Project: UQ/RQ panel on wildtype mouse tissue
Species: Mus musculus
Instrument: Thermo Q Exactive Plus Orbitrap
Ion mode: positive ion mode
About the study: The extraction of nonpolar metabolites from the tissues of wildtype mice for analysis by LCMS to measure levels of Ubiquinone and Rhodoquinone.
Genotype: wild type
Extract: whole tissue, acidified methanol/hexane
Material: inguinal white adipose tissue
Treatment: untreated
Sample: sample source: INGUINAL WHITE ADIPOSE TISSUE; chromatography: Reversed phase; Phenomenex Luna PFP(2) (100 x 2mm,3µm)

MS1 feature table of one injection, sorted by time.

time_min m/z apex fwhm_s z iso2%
2.54 634.5 1.3e4 5 - -
2.55 605.5 1.4e4 2 - -
2.55 603.5 1.5e4 1 - -
2.56 605.5 1.2e4 1 1 -
2.57 610.2 1.4e4 48 - -
2.58 744.6 1.8e4 22 - -
2.60 836.5 9.3e3 4 - -
2.60 782.6 1.3e4 31 - -
2.60 605.5 1.2e4 1 - -
2.62 605.5 1.3e4 1 - -
2.62 734.6 1.4e4 61 - -
2.63 760.6 2.2e4 18 - -
2.63 601.5 1.3e4 9 - -
2.63 641.4 9.0e3 3 - -
2.63 684.2 1.8e4 91 - -
2.63 605.5 1.2e4 1 - -
2.64 619.5 1.2e4 3 - -
2.64 603.5 1.4e4 3 - -
2.65 605.5 1.3e4 2 - -
2.66 603.5 1.7e4 2 1 -
2.68 605.5 1.5e4 2 1 -
2.69 603.5 1.5e4 1 - -
2.69 836.5 1.0e4 10 - -
2.71 605.5 1.3e4 1 - -
2.71 815.7 9.2e3 4 1 -
2.72 603.5 1.4e4 1 - -
2.74 605.5 1.5e4 1 - -
2.74 603.5 1.4e4 1 - -
2.74 766.5 1.0e4 3 - -
2.74 605.5 1.3e4 1 - -
2.76 603.5 1.9e4 2 1 -
2.76 605.5 1.4e4 1 - -
2.77 815.7 9.7e3 1 - -
2.77 760.6 2.1e4 7 - -
2.77 605.5 1.4e4 2 1 -
2.78 664.5 2.4e4 2 - -
2.78 610.2 1.1e4 8 - -
2.78 603.5 1.4e4 1 - -
2.81 664.5 2.4e4 8 - -
2.81 766.5 1.1e4 5 - -
2.82 603.5 1.5e4 2 - -
2.82 605.5 1.5e4 3 - -
2.85 603.5 1.4e4 2 - -
2.85 768.6 4.6e4 2 - -
2.86 603.5 1.5e4 3 1 -
2.87 766.5 9.7e3 3 - -
2.88 610.2 1.0e4 7 - -
2.89 605.5 1.4e4 2 - -
2.89 787.6 1.0e4 13 - -
2.90 605.5 1.3e4 1 - -
2.93 603.5 1.3e4 1 - -
2.95 603.5 1.5e4 2 - -
2.95 605.5 1.3e4 2 - -
2.97 605.5 1.3e4 2 - -
2.97 766.5 1.2e4 24 - -
2.98 601.5 1.6e4 66 - -
2.99 603.5 1.5e4 1 1 -
3.07 605.5 1.5e4 6 - -
3.13 815.7 1.0e4 12 1 -
3.14 603.5 1.6e4 4 - -
3.21 605.5 1.4e4 9 - -
3.26 610.2 1.1e4 36 - -
3.28 603.5 1.4e4 5 1 -
3.39 603.5 1.5e4 8 1 -
3.41 605.5 1.3e4 3 - -
3.46 605.5 1.3e4 3 1 -
3.49 603.5 1.5e4 9 1 -
3.54 605.5 1.3e4 5 - -
3.66 605.5 1.3e4 6 - -
3.66 815.7 8.9e3 7 - -
3.76 605.5 1.3e4 6 - -
3.76 787.6 1.2e4 52 - -
3.77 603.5 1.5e4 8 - -
3.81 605.5 1.5e4 3 - -
3.84 610.2 1.0e4 33 - -
3.84 815.7 9.4e3 6 - -
3.85 759.2 1.1e4 64 - -
3.86 605.5 1.7e4 4 - -
3.86 644.5 1.3e4 8 - -
3.88 818.6 8.8e3 6 - -
3.89 760.6 3.7e4 12 - -
3.89 680.5 1.2e4 6 - -
3.90 600.5 1.2e4 9 - -
3.92 605.5 2.0e4 3 - -
3.92 702.5 1.8e4 9 1 -
3.92 628.5 1.8e4 9 - -
3.93 762.6 1.0e4 10 - -
3.94 815.7 1.4e4 12 1 -
3.96 766.5 2.6e4 9 - -
3.96 610.6 1.1e4 4 - -
3.97 730.6 1.8e4 7 - -
3.97 604.5 1.2e4 5 - -
3.97 813.7 1.1e4 17 - -
3.97 733.6 9.6e3 10 - -
3.99 836.5 1.6e4 14 - -
3.99 855.7 9.6e3 6 - -
4.00 644.5 2.8e4 6 - -
4.00 734.6 2.6e4 23 - -
4.00 808.6 1.6e4 17 - -
4.01 760.6 4.6e4 9 1 -
